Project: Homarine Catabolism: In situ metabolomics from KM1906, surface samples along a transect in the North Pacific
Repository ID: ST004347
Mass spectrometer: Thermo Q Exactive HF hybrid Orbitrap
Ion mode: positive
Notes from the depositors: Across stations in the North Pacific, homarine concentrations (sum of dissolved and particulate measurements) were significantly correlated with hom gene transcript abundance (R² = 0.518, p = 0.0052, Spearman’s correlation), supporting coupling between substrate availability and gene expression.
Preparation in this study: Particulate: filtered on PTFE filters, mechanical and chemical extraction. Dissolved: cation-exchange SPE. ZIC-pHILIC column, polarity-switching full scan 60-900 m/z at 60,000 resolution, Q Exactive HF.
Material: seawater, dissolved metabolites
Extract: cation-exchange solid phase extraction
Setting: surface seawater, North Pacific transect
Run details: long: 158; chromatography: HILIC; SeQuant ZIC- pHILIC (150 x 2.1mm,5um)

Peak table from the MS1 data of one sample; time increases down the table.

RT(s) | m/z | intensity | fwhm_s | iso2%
4 | 167.107 | 6.7e4 | 6 | -
4 | 127.087 | 6.6e4 | 8 | -
4 | 110.061 | 5.6e4 | 7 | -
6 | 179.064 | 7.1e4 | 4 | -
8 | 365.104 | 4.8e4 | 6 | -
8 | 66.035 | 4.0e4 | 4 | -
8 | 86.080 | 3.5e4 | 10 | -
8 | 103.087 | 3.3e4 | 21 | -
9 | 257.153 | 8.4e4 | 47 | -
9 | 363.088 | 7.6e4 | 9 | -
9 | 199.054 | 3.5e4 | 7 | -
10 | 312.230 | 6.1e4 | 15 | -
10 | 358.202 | 5.6e4 | 59 | -
10 | 436.343 | 4.9e4 | 32 | -
10 | 708.512 | 4.6e4 | 83 | -
10 | 115.076 | 3.7e4 | 16 | -
10 | 208.191 | 3.3e4 | 10 | -
11 | 141.113 | 7.2e4 | 4 | -
11 | 408.146 | 6.6e4 | 5 | -
11 | 130.065 | 5.3e4 | 30 | -
11 | 140.144 | 4.5e4 | 6 | -
11 | 136.112 | 4.3e4 | 21 | -
11 | 166.144 | 4.0e4 | 5 | -
11 | 329.280 | 3.8e4 | 17 | -
11 | 384.359 | 3.4e4 | 91 | -
11 | 356.280 | 3.4e4 | 8 | -
11 | 213.931 | 2.6e4 | 12 | -
11 | 75.103 | 2.5e4 | 10 | -
12 | 324.217 | 3.4e4 | 20 | -
12 | 325.081 | 1.8e4 | 11 | -
13 | 150.128 | 4.7e4 | 9 | -
13 | 147.959 | 4.2e4 | 10 | -
13 | 382.130 | 3.7e4 | 15 | -
13 | 165.139 | 2.2e4 | 14 | -
13 | 306.181 | 1.9e4 | 9 | -
13 | 104.107 | 1.8e4 | 4 | -
14 | 71.069 | 3.9e4 | 12 | -
14 | 211.108 | 3.6e4 | 29 | -
14 | 359.205 | 1.9e4 | 6 | -
14 | 123.092 | 1.9e4 | 5 | -
14 | 85.052 | 1.8e4 | 56 | -
15 | 358.234 | 2.9e4 | 20 | -
15 | 117.103 | 2.6e4 | 26 | -
15 | 72.045 | 1.5e4 | 19 | -
15 | 285.201 | 7.1e4 | 83 | -
15 | 90.111 | 3.1e4 | 11 | -
15 | 187.127 | 2.1e4 | 85 | -
17 | 297.042 | 2.1e4 | 15 | -
17 | 399.395 | 1.8e4 | 23 | -
17 | 117.066 | 1.7e4 | 77 | -
18 | 139.988 | 4.7e4 | 82 | -
18 | 319.055 | 2.1e4 | 42 | -
18 | 275.278 | 2.0e4 | 9 | -
18 | 104.037 | 1.8e4 | 7 | -
18 | 123.056 | 1.7e4 | 48 | -
19 | 91.051 | 3.2e4 | 38 | -
19 | 158.094 | 2.4e4 | 19 | -
19 | 193.002 | 2.4e4 | 21 | -
19 | 249.185 | 2.0e4 | 42 | -
19 | 264.160 | 1.8e4 | 10 | -
19 | 270.038 | 1.7e4 | 16 | -
19 | 230.917 | 1.7e4 | 15 | -
19 | 478.866 | 1.5e4 | 7 | -
19 | 178.986 | 2.4e4 | 22 | -
19 | 125.096 | 1.9e4 | 27 | -
19 | 268.155 | 1.8e4 | 7 | -
19 | 154.087 | 1.6e4 | 5 | -
19 | 140.082 | 1.5e4 | 12 | -
20 | 134.097 | 2.2e4 | 24 | -
20 | 251.223 | 2.1e4 | 22 | -
20 | 427.141 | 1.8e4 | 6 | -
20 | 243.207 | 1.8e4 | 24 | -
20 | 526.433 | 1.7e4 | 10 | -
20 | 239.149 | 1.7e4 | 8 | -
21 | 342.108 | 6.3e4 | 81 | -
21 | 228.232 | 2.9e4 | 84 | -
21 | 262.238 | 1.8e4 | 22 | -
21 | 181.015 | 1.8e4 | 40 | -
21 | 288.254 | 1.6e4 | 13 | -
21 | 139.076 | 1.6e4 | 15 | -
21 | 261.144 | 1.6e4 | 7 | -
22 | 195.088 | 3.8e4 | 47 | -
22 | 302.306 | 2.1e4 | 78 | -
22 | 234.134 | 1.7e4 | 8 | -
23 | 255.075 | 3.9e4 | 30 | -
23 | 475.298 | 2.5e4 | 29 | -
23 | 195.123 | 2.4e4 | 76 | -
23 | 131.107 | 2.2e4 | 39 | -
23 | 141.984 | 2.0e4 | 19 | -
23 | 383.114 | 1.7e4 | 7 | -
23 | 208.935 | 1.5e4 | 37 | -
24 | 244.264 | 2.9e4 | 65 | -
24 | 131.163 | 2.0e4 | 40 | -
24 | 126.066 | 1.8e4 | 14 | -
24 | 188.027 | 1.5e4 | 10 | -
25 | 141.114 | 7.5e4 | 16 | -
25 | 422.870 | 1.9e4 | 51 | -
25 | 162.985 | 1.7e4 | 14 | -
25 | 246.243 | 1.5e4 | 8 | -
25 | 537.168 | 1.5e4 | 6 | -
